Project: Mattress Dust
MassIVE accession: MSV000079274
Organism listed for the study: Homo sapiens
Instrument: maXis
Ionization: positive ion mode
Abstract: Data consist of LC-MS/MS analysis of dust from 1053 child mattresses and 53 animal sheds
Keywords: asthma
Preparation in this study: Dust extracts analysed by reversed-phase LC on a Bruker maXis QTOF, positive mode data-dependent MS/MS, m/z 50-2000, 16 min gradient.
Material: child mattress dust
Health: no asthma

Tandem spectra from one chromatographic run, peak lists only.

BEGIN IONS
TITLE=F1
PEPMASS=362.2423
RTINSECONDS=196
362.241 100
361.185 10
END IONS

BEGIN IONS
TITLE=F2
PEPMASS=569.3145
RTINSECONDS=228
569.315 100
END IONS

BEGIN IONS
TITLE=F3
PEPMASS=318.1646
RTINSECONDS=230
315.660 100
233.073 90
END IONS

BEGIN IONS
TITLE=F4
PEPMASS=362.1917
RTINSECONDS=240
362.192 100
359.686 14
360.199 14
163.030 13
245.070 13
END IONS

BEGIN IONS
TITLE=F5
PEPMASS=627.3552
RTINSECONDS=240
627.356 100
625.344 2
END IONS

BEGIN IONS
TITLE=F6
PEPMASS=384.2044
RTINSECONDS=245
384.206 100
251.081 8
189.043 7
196.084 6
END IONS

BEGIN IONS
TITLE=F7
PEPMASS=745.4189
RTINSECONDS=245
745.419 100
END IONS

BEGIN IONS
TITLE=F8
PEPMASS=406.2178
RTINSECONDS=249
406.217 100
403.703 8
133.083 8
END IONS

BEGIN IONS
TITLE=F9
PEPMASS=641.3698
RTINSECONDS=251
641.371 100
639.307 3
END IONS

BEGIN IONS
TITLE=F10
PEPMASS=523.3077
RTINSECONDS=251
523.309 100
520.752 3
521.277 3
END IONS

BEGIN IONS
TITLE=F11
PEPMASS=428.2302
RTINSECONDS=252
428.231 100
426.223 9
425.717 6
177.114 5
144.075 5
END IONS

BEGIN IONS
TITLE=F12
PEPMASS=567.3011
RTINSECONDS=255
565.278 100
564.778 58
564.806 44
END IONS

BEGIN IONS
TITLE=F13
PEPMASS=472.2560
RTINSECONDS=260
472.258 100
177.109 10
166.092 5
469.753 5
END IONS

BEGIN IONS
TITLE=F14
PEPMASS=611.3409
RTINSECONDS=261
608.826 100
609.333 90
END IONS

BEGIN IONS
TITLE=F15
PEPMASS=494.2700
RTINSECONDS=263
494.266 100
133.086 8
177.113 8
491.261 6
491.774 4
END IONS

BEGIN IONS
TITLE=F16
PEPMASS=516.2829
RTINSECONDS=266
516.284 100
144.074 7
463.257 4
188.106 4
514.770 4
133.089 4
END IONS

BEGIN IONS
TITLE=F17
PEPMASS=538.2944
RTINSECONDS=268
538.294 100
535.287 7
166.093 5
144.077 4
END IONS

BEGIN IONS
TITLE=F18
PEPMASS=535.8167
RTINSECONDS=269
133.089 100
166.090 69
221.138 63
233.070 62
END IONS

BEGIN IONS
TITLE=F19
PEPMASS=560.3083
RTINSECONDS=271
560.307 100
177.113 8
395.477 6
221.140 6
557.795 5
166.092 4
557.300 4
233.074 4
133.084 3
END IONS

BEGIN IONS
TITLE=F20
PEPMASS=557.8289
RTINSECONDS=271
177.113 100
144.077 77
133.086 74
166.096 66
END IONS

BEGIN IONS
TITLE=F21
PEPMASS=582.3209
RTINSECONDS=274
582.320 100
177.115 4
144.076 4
END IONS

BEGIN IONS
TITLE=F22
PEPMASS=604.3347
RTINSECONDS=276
604.334 100
144.076 8
602.322 6
166.090 5
133.086 5
END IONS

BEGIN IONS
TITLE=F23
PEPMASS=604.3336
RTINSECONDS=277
604.332 100
133.085 13
END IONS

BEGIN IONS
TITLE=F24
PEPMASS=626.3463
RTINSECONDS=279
626.348 100
144.077 6
133.087 5
END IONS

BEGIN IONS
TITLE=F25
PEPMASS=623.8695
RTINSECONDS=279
144.078 100
177.108 62
133.084 35
166.087 29
END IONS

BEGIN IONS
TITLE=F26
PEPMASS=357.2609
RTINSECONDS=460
296.295 100
297.298 26
357.259 17
298.301 4
END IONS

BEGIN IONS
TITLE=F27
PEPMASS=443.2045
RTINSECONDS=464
443.203 100
142.940 14
215.127 7
175.117 6
363.249 4
354.232 4
401.172 4
199.130 4
99.044 4
269.182 4
END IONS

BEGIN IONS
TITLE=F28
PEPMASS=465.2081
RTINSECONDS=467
385.292 100
386.296 31
419.176 15
437.186 11
384.156 6
401.167 6
402.162 5
420.181 5
383.159 4
END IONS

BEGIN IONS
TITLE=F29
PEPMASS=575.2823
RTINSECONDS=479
575.283 100
455.335 12
456.334 10
495.322 7
149.025 4
END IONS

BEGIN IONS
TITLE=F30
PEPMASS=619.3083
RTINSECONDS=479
619.307 100
499.363 10
317.050 4
596.608 4
617.427 4
308.043 4
277.215 3
END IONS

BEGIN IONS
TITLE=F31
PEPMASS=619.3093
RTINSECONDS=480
619.310 100
499.357 11
500.361 5
206.056 3
539.351 2
END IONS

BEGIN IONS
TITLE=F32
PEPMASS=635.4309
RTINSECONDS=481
635.433 100
133.087 7
177.112 4
END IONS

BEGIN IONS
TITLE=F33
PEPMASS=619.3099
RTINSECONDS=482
619.310 100
499.361 7
500.357 4
617.373 3
END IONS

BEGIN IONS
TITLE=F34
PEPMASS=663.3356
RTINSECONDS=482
663.335 100
543.390 6
661.411 4
544.380 2
END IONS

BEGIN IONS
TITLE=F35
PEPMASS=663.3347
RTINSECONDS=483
663.336 100
543.384 4
END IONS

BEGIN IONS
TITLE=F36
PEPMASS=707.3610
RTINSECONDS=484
707.361 100
587.420 5
END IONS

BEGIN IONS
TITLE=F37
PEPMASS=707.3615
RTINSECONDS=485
707.362 100
587.406 6
371.163 3
END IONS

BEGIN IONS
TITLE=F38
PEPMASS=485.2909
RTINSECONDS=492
227.201 100
485.294 79
310.310 36
401.170 32
352.316 30
365.149 27
228.210 26
END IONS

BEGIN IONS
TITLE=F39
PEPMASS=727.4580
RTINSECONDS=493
727.459 100
END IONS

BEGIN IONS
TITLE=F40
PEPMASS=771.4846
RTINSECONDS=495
771.484 100
END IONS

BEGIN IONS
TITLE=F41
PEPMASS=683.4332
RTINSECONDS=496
683.434 100
597.330 1
END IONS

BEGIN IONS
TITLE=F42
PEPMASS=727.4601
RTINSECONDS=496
727.459 100
641.350 2
END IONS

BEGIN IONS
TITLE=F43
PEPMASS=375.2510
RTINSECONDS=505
375.251 100
284.266 20
283.265 12
249.108 7
333.230 4
END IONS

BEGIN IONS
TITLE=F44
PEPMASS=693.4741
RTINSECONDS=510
693.475 100
END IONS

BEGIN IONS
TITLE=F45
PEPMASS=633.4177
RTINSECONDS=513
633.419 100
433.240 11
END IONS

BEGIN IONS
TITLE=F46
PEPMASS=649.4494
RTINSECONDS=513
649.448 100
648.409 3
END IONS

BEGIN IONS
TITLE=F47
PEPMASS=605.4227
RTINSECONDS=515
605.421 100
305.246 3
END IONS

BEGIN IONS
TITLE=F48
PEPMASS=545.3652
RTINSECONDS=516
545.364 100
345.190 18
346.191 3
END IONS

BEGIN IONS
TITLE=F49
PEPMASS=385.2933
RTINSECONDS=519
385.293 100
297.279 35
298.281 6
324.328 2
END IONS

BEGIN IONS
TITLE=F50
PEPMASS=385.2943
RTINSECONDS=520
385.294 100
297.279 14
298.282 3
324.327 1
199.164 1
END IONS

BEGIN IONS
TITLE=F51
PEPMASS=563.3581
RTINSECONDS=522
563.358 100
561.396 47
177.109 6
427.207 4
END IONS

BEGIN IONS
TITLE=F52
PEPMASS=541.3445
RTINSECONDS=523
283.263 100
215.128 97
541.345 44
284.266 24
216.132 20
125.095 4
END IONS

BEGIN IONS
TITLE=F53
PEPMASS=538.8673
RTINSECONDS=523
283.264 100
215.129 76
333.190 8
177.113 7
133.087 6
166.088 6
377.216 5
125.094 5
284.261 4
END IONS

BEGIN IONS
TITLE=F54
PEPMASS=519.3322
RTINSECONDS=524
519.332 100
517.370 25
359.208 7
166.093 5
180.999 5
144.078 5
377.210 4
162.989 4
160.971 4
177.110 4
287.154 3
385.170 3
516.329 3
END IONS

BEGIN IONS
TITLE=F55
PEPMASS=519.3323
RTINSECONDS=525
519.330 100
517.373 13
166.089 7
160.978 6
133.084 4
233.062 4
421.230 4
516.820 4
END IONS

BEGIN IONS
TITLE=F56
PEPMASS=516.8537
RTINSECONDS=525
283.263 100
133.086 98
177.117 85
144.076 72
145.024 51
514.454 49
377.210 48
END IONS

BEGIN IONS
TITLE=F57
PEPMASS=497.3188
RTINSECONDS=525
497.320 100
333.188 10
427.212 8
494.821 7
177.110 5
375.191 4
END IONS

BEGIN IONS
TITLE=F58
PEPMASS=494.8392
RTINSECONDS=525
177.110 100
427.210 95
133.088 80
377.212 50
429.279 45
221.140 44
333.187 43
287.149 38
144.077 34
289.156 33
END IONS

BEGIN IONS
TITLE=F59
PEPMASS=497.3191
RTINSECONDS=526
497.319 100
427.212 9
133.086 8
494.308 6
144.077 5
333.193 5
284.259 4
233.071 4
494.800 4
END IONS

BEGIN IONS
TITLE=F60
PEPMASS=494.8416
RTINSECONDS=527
133.086 100
289.160 81
333.189 57
177.115 51
283.266 43
375.205 42
427.210 41
271.134 38
END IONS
